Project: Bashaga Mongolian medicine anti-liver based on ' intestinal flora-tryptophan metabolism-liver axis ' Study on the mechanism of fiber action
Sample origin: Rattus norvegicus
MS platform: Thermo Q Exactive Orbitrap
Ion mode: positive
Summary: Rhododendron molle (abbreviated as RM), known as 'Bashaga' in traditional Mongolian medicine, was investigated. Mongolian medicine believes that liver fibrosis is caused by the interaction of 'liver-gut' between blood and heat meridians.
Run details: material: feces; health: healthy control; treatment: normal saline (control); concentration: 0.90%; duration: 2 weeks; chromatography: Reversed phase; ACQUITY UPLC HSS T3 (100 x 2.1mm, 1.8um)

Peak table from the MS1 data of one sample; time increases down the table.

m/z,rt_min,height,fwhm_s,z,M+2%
309.242,5.37,1.1e6,15,-,-
177.164,5.37,6.3e5,11,-,-
447.321,5.37,5.8e5,7,-,-
482.331,5.37,5.3e5,13,-,-
445.332,5.37,4.4e5,30,-,-
387.290,5.37,2.9e5,15,-,-
299.237,5.37,2.7e5,17,-,-
167.982,5.37,2.2e5,223,-,-
227.164,5.37,2.1e5,9,-,-
435.325,5.37,1.9e5,9,-,-
123.049,5.37,1.8e5,32,-,-
545.324,5.37,1.5e5,9,-,-
225.149,5.40,2.0e6,9,-,-
305.186,5.40,1.1e6,7,-,-
318.160,5.40,1.0e6,7,2,-
923.500,5.40,1.0e6,7,-,-
635.316,5.40,7.9e5,7,-,-
658.328,5.40,7.7e5,11,-,-
652.287,5.40,6.9e5,9,-,-
110.522,5.40,6.4e5,13,-,-
270.328,5.40,5.7e5,11,-,-
653.285,5.40,5.4e5,9,-,-
293.186,5.40,4.8e5,9,-,-
328.285,5.40,4.3e5,11,-,-
663.283,5.40,3.2e5,13,-,-
112.520,5.40,2.2e5,37,-,-
428.325,5.40,1.6e5,24,-,-
111.040,5.44,2.3e6,136,-,-
229.144,5.44,1.3e5,24,-,-
330.300,5.48,2.3e6,11,1,-
473.327,5.48,2.1e6,9,1,-
558.385,5.48,2.0e6,11,1,-
249.185,5.48,8.6e5,11,-,-
441.373,5.48,8.6e5,9,-,-
281.211,5.48,7.5e5,9,-,-
746.416,5.48,5.5e5,15,1,-
599.395,5.48,4.9e5,6,-,-
339.215,5.48,4.9e5,9,-,-
541.358,5.48,2.5e5,11,-,-
470.276,5.51,9.8e5,17,1,-
200.228,5.51,3.1e5,56,-,-
751.372,5.51,2.6e5,17,1,-
563.339,5.51,1.5e5,11,-,-
137.988,5.51,1.4e5,56,-,-
443.289,5.55,1.8e6,11,1,-
421.307,5.55,1.4e6,13,1,-
448.325,5.55,8.5e5,9,1,-
466.336,5.55,7.5e5,9,1,-
501.321,5.55,6.4e5,11,-,-
309.206,5.55,5.5e5,11,-,-
281.175,5.55,5.4e5,9,-,-
413.267,5.55,4.5e5,9,-,-
467.301,5.55,1.9e5,9,-,-
497.289,5.55,1.3e5,9,-,-
403.296,5.59,1.7e6,9,1,-
450.406,5.59,1.0e6,9,1,-
277.180,5.59,9.9e5,9,-,-
107.086,5.59,8.3e5,15,-,-
256.146,5.59,7.6e5,11,-,-
475.252,5.59,5.7e5,11,-,-
110.522,5.59,5.5e5,22,-,-
132.081,5.59,3.9e5,13,-,-
425.275,5.59,2.6e5,9,-,-
263.164,5.59,1.9e5,13,-,-
351.337,5.62,1.3e6,9,-,-
172.170,5.62,6.0e5,11,-,-
399.213,5.62,4.0e5,9,-,-
333.205,5.62,3.6e5,13,-,-
447.310,5.62,1.8e5,50,-,-
284.331,5.66,1.8e6,15,1,-
396.311,5.66,1.1e6,9,-,-
415.212,5.66,8.0e5,11,-,-
156.121,5.66,7.9e5,65,-,-
388.306,5.66,5.8e5,17,-,-
337.252,5.66,5.6e5,11,-,-
316.321,5.66,3.7e5,11,-,-
470.332,5.66,2.6e5,13,-,-
513.320,5.66,2.5e5,13,-,-
301.253,5.66,2.4e5,11,-,-
283.242,5.66,1.7e5,11,-,-
333.243,5.66,1.4e5,28,-,-
356.280,5.69,1.9e6,7,-,-
337.235,5.69,1.6e6,9,-,-
572.364,5.69,1.3e6,15,1,-
582.343,5.69,1.3e6,7,1,-
315.253,5.69,1.3e6,9,-,-
281.248,5.69,5.8e5,11,-,-
261.222,5.69,5.5e5,11,-,-
369.348,5.69,4.5e5,9,-,-
240.269,5.69,2.8e5,9,-,-
329.248,5.69,2.1e5,9,-,-
211.133,5.69,1.9e5,13,-,-
289.180,5.69,1.8e5,20,-,-
390.272,5.69,1.5e5,11,-,-
137.133,5.69,1.4e5,11,-,-
165.128,5.69,1.4e5,22,-,-
213.983,5.69,1.4e5,11,-,-
382.244,5.73,1.3e6,13,1,-
385.238,5.73,1.1e6,9,-,-
122.547,5.73,1.1e6,160,-,-
299.258,5.73,8.0e5,9,-,-
750.403,5.73,6.8e5,9,-,-
263.237,5.73,6.4e5,9,-,-
540.265,5.73,4.0e5,9,-,-
339.251,5.73,3.8e5,11,-,-
387.199,5.73,3.4e5,11,-,-
284.295,5.73,3.3e5,15,-,-
307.263,5.73,3.1e5,13,-,-
243.211,5.73,2.9e5,22,-,-
577.319,5.73,2.8e5,13,-,-
555.337,5.73,2.6e5,7,-,-
332.316,5.73,2.3e5,11,-,-
179.143,5.73,2.1e5,39,-,-
444.319,5.73,1.5e5,30,-,-
104.031,5.73,1.4e5,78,-,-
647.325,5.73,1.3e5,11,-,-
369.262,5.77,1.4e6,15,1,-
330.264,5.77,9.8e5,13,1,-
335.220,5.77,9.8e5,22,1,-
406.343,5.77,5.1e5,11,-,-
272.295,5.77,3.9e5,17,-,-
293.248,5.77,3.7e5,20,-,-
329.269,5.77,3.0e5,15,-,-
347.280,5.77,2.2e5,15,-,-
299.127,5.77,1.4e5,174,-,-
365.267,5.77,1.4e5,17,-,-
441.373,5.80,1.9e6,9,1,-
441.337,5.80,1.1e6,13,1,-
423.362,5.80,1.0e6,9,1,-
311.258,5.80,9.6e5,13,1,-
317.248,5.80,8.1e5,9,-,-
407.331,5.80,7.5e5,13,1,-
489.231,5.80,5.8e5,11,-,-
367.300,5.80,4.8e5,9,-,-
203.180,5.80,3.6e5,15,-,-
492.354,5.80,3.1e5,6,-,-
424.330,5.80,2.1e5,13,-,-
299.201,5.80,1.9e5,11,-,-
217.195,5.80,1.7e5,11,-,-
498.307,5.80,1.5e5,9,-,-
231.175,5.80,1.5e5,11,-,-
177.055,5.80,1.3e5,17,-,-
330.300,5.84,2.0e6,9,-,-
333.167,5.84,1.5e6,9,-,-
339.268,5.84,1.4e6,15,1,-
716.370,5.84,1.2e6,11,1,-
237.112,5.84,1.0e6,9,-,-
209.117,5.84,9.5e5,9,-,-
415.321,5.84,7.7e5,17,1,-
466.336,5.84,6.8e5,9,-,-
293.175,5.84,6.7e5,9,-,-
189.164,5.84,6.6e5,11,-,-
177.164,5.84,6.3e5,9,-,-
410.218,5.84,5.7e5,9,-,-
554.281,5.84,5.2e5,13,-,-
721.325,5.84,4.7e5,13,1,-
483.345,5.84,4.7e5,9,-,-
642.369,5.84,4.4e5,26,1,-
411.326,5.84,4.4e5,17,-,-
245.154,5.84,3.5e5,9,-,-
599.392,5.84,3.5e5,6,-,-
377.320,5.84,2.7e5,9,-,-
215.180,5.84,2.5e5,22,-,-
345.206,5.84,2.3e5,13,-,-
207.175,5.84,2.1e5,22,-,-
261.185,5.84,2.1e5,13,-,-
321.258,5.84,2.0e5,13,-,-
191.180,5.84,1.9e5,9,-,-
531.274,5.84,1.6e5,11,-,-
426.406,5.84,1.5e5,9,-,-
559.236,5.84,1.5e5,11,-,-
519.314,5.84,1.4e5,20,-,-
325.274,5.84,1.4e5,17,-,-
229.195,5.84,1.4e5,11,-,-
489.189,5.84,1.3e5,9,-,-
375.290,5.87,2.0e6,9,1,-
256.300,5.87,8.8e5,13,-,-
401.232,5.87,3.1e5,20,-,-
248.149,5.87,2.1e5,22,-,-
239.143,5.87,2.0e5,11,-,-
329.005,5.87,1.4e5,9,-,-
647.509,5.91,1.1e6,22,1,-
335.258,5.91,8.5e5,9,-,-
669.491,5.91,7.9e5,6,-,-
408.251,5.91,5.3e5,9,-,-
448.244,5.91,4.9e5,9,-,-
285.242,5.91,4.1e5,17,-,-
261.149,5.95,5.6e5,13,-,-
804.459,5.95,3.0e5,24,1,-
164.067,5.95,1.9e5,228,-,-
532.368,5.95,1.7e5,13,-,-
325.238,5.95,1.3e5,22,-,-
418.332,5.98,1.7e6,9,-,-
459.347,5.98,9.3e5,9,1,-
528.318,5.98,7.2e5,22,1,-
343.263,5.98,6.9e5,9,-,-
266.284,5.98,6.1e5,7,-,-
487.342,5.98,5.3e5,11,-,-
598.338,5.98,5.1e5,7,-,-
307.227,5.98,4.9e5,11,-,-
270.279,5.98,3.8e5,9,-,-
449.335,5.98,3.6e5,9,-,-
365.230,5.98,3.3e5,13,-,-
393.314,5.98,2.3e5,13,-,-
591.390,5.98,2.2e5,17,-,-
289.180,5.98,2.2e5,17,-,-
112.520,5.98,2.1e5,33,-,-
344.316,5.98,2.1e5,17,-,-
569.377,5.98,2.0e5,22,-,-
391.247,5.98,1.9e5,24,-,-
809.414,5.98,1.7e5,19,-,-
354.264,5.98,1.5e5,26,-,-
336.238,5.98,1.4e5,43,-,-
575.490,6.02,1.4e6,9,1,-
309.258,6.02,1.1e6,9,-,-
505.412,6.02,9.9e5,9,-,-
407.302,6.02,8.5e5,9,-,-
616.427,6.02,8.4e5,11,1,-
139.018,6.02,8.0e5,241,-,-
146.060,6.02,6.8e5,13,-,-
438.262,6.02,5.9e5,11,-,-
370.295,6.02,5.8e5,11,-,-
110.522,6.02,5.5e5,13,-,-
337.253,6.02,5.2e5,9,-,-
123.041,6.02,5.1e5,213,-,-
573.317,6.02,4.6e5,11,1,-
351.253,6.02,3.7e5,15,-,-
515.371,6.02,2.8e5,28,-,-
503.371,6.02,2.5e5,15,-,-
439.357,6.06,2.3e6,9,1,-
358.295,6.06,2.0e6,9,-,-
409.343,6.06,2.0e6,9,1,-
582.343,6.06,1.2e6,9,1,-
457.368,6.06,7.8e5,11,1,-
421.346,6.06,6.4e5,9,-,-
192.066,6.06,4.5e5,6,-,-
311.222,6.06,4.4e5,17,-,-
161.096,6.06,3.1e5,9,-,-
305.248,6.06,2.0e5,24,-,-
604.325,6.06,1.9e5,11,-,-
482.300,6.06,1.3e5,9,-,-
323.222,6.09,1.9e6,6,-,-
316.321,6.09,1.4e6,11,-,-
162.055,6.09,6.9e5,15,-,-
389.316,6.09,5.6e5,6,-,-
305.211,6.09,4.2e5,19,-,-
208.061,6.09,4.1e5,22,-,-
322.274,6.09,1.5e5,19,-,-
460.270,6.13,2.1e6,9,1,-
432.238,6.13,1.8e6,9,1,-
295.227,6.13,1.5e6,37,-,-
119.086,6.13,1.0e6,9,-,-
446.254,6.13,8.6e5,6,1,-
347.222,6.13,6.6e5,9,-,-
462.259,6.13,6.0e5,9,-,-
281.139,6.13,5.8e5,6,-,-
453.168,6.13,5.1e5,6,-,-
331.207,6.13,4.0e5,19,2,-
527.385,6.13,4.0e5,6,-,-
457.255,6.13,2.2e5,26,-,-
580.328,6.13,2.1e5,9,-,-
511.312,6.13,1.9e5,11,-,-
163.039,6.13,1.3e5,41,-,-
401.305,6.13,1.2e5,9,-,-
337.235,6.16,1.3e6,11,1,-
297.243,6.16,1.3e6,19,-,-
319.191,6.16,8.0e5,11,-,-
353.269,6.16,5.3e5,9,-,-
323.258,6.16,5.1e5,13,-,-
518.325,6.16,4.9e5,9,1,-
533.293,6.16,4.9e5,11,-,-
451.100,6.16,4.7e5,7,-,-
393.261,6.16,3.8e5,17,-,-
499.340,6.16,2.5e5,30,-,-
452.422,6.16,2.4e5,9,-,-
112.520,6.16,2.2e5,13,-,-
407.279,6.16,1.3e5,24,-,-
371.258,6.20,1.0e6,9,-,-
389.269,6.20,7.4e5,9,-,-
584.431,6.20,5.2e5,9,-,-
144.066,6.20,3.4e5,9,-,-
917.487,6.20,2.7e5,13,1,-
154.005,6.20,2.6e5,108,-,-
515.276,6.20,1.8e5,22,-,-
315.232,6.20,1.7e5,15,-,-
175.112,6.20,1.3e5,20,-,-
200.251,6.20,1.3e5,22,-,-
390.322,6.24,1.5e6,13,1,-
295.191,6.24,1.1e6,11,-,-
630.406,6.24,9.2e5,15,1,-
250.157,6.24,5.5e5,13,-,-
598.307,6.24,4.8e5,9,-,-
331.190,6.24,4.5e5,9,-,-
332.199,6.24,4.1e5,9,-,-
448.324,6.24,4.1e5,15,1,-
195.138,6.24,2.7e5,19,-,-
151.076,6.24,2.6e5,11,-,-
635.361,6.24,2.2e5,9,-,-
603.262,6.24,1.9e5,11,-,-
403.247,6.24,1.7e5,26,-,-
315.196,6.24,1.4e5,13,-,-
286.311,6.27,1.8e6,15,1,-
268.300,6.27,1.6e5,11,-,-
547.272,6.31,7.0e5,11,-,-
281.295,6.31,4.4e5,11,-,-
153.011,6.31,4.4e5,186,-,-
225.149,6.31,3.7e5,17,-,-
424.343,6.31,2.9e5,11,-,-
200.224,6.31,1.7e5,33,-,-
170.981,6.31,1.5e5,82,-,-
141.984,6.34,2.0e6,113,-,-
235.133,6.34,1.1e6,11,-,-
367.300,6.34,1.1e6,9,-,-
461.363,6.34,9.3e5,9,-,-
774.411,6.34,8.9e5,13,1,-
251.164,6.34,8.0e5,9,-,-
445.278,6.34,5.6e5,11,-,-
779.367,6.34,4.9e5,13,1,-
405.312,6.34,4.8e5,13,-,-
110.522,6.34,4.5e5,48,-,-
325.274,6.34,4.5e5,13,-,-
200.230,6.34,3.2e5,37,-,-
399.290,6.34,3.1e5,11,-,-
317.175,6.34,2.8e5,7,-,-
617.278,6.34,2.6e5,15,-,-
293.247,6.34,2.4e5,11,-,-
108.518,6.34,1.5e5,80,-,-
407.241,6.34,1.4e5,41,-,-
416.324,6.34,1.2e5,35,-,-
177.164,6.38,2.0e6,11,1,-
413.342,6.38,1.0e6,11,1,-
105.034,6.38,1.0e6,7,-,-
612.323,6.38,9.1e5,15,1,-
233.154,6.38,8.6e5,9,-,-
466.332,6.38,7.7e5,9,1,-
327.253,6.38,7.5e5,11,1,-
247.170,6.38,6.8e5,9,-,-
395.331,6.38,4.8e5,13,1,-
187.148,6.38,4.3e5,11,-,-
173.133,6.38,4.1e5,11,-,-
377.320,6.38,3.9e5,9,-,-
201.164,6.38,3.5e5,13,-,-
219.138,6.38,3.4e5,13,-,-
700.411,6.38,2.9e5,24,1,-
665.460,6.38,2.9e5,20,-,-
437.342,6.38,2.5e5,13,-,-
207.138,6.38,2.4e5,9,-,-
484.242,6.38,2.0e5,20,-,-
862.500,6.38,2.0e5,22,-,-
112.967,6.38,1.9e5,41,-,-
205.123,6.38,1.7e5,28,-,-
229.195,6.38,1.4e5,7,-,-
130.164,6.38,1.4e5,45,-,-
505.353,6.38,1.3e5,48,-,-
497.290,6.38,1.3e5,19,-,-
157.989,6.38,1.3e5,24,-,-
867.455,6.38,1.2e5,9,-,-
193.007,6.38,1.2e5,30,-,-
437.194,6.42,2.2e6,9,-,-
473.326,6.42,1.7e6,9,1,-
385.343,6.42,1.4e6,7,-,-
407.331,6.42,1.4e6,15,1,-
300.290,6.42,1.4e6,9,-,-
416.215,6.42,1.0e6,9,-,-
189.164,6.42,7.6e5,13,-,-
367.246,6.42,7.1e5,22,1,-
356.352,6.42,6.8e5,9,-,-
468.260,6.42,6.0e5,9,-,-
631.359,6.42,5.6e5,28,-,-
463.342,6.42,5.6e5,9,-,-
423.362,6.42,5.1e5,11,1,-
495.309,6.42,5.0e5,35,1,-
203.180,6.42,3.8e5,13,-,-
409.310,6.42,3.7e5,9,-,-
269.165,6.42,3.6e5,9,-,-
517.351,6.42,3.5e5,19,-,-
231.175,6.42,3.4e5,17,-,-
341.305,6.42,2.7e5,39,-,-
586.359,6.42,2.6e5,22,-,-
112.520,6.42,2.5e5,22,-,-
320.685,6.42,2.2e5,11,-,-
217.195,6.42,1.7e5,15,-,-
719.448,6.42,1.5e5,24,-,-
217.159,6.42,1.4e5,17,-,-
433.295,6.42,1.3e5,13,-,-
226.012,6.42,1.2e5,48,-,-
230.064,6.45,9.5e5,9,-,-
249.185,6.45,7.6e5,9,-,-
311.698,6.45,5.9e5,11,2,-
358.332,6.45,5.2e5,9,-,-
514.318,6.45,4.6e5,11,-,-
199.976,6.45,1.2e5,17,-,-
411.290,6.49,3.3e5,9,-,-
328.321,6.52,7.2e5,13,-,-
599.392,6.52,4.1e5,9,-,-
513.319,6.52,3.8e5,35,-,-
387.326,6.52,2.2e5,19,-,-
632.363,6.52,2.0e5,17,-,-
494.197,6.52,1.7e5,15,-,-
108.023,6.52,1.5e5,13,-,-
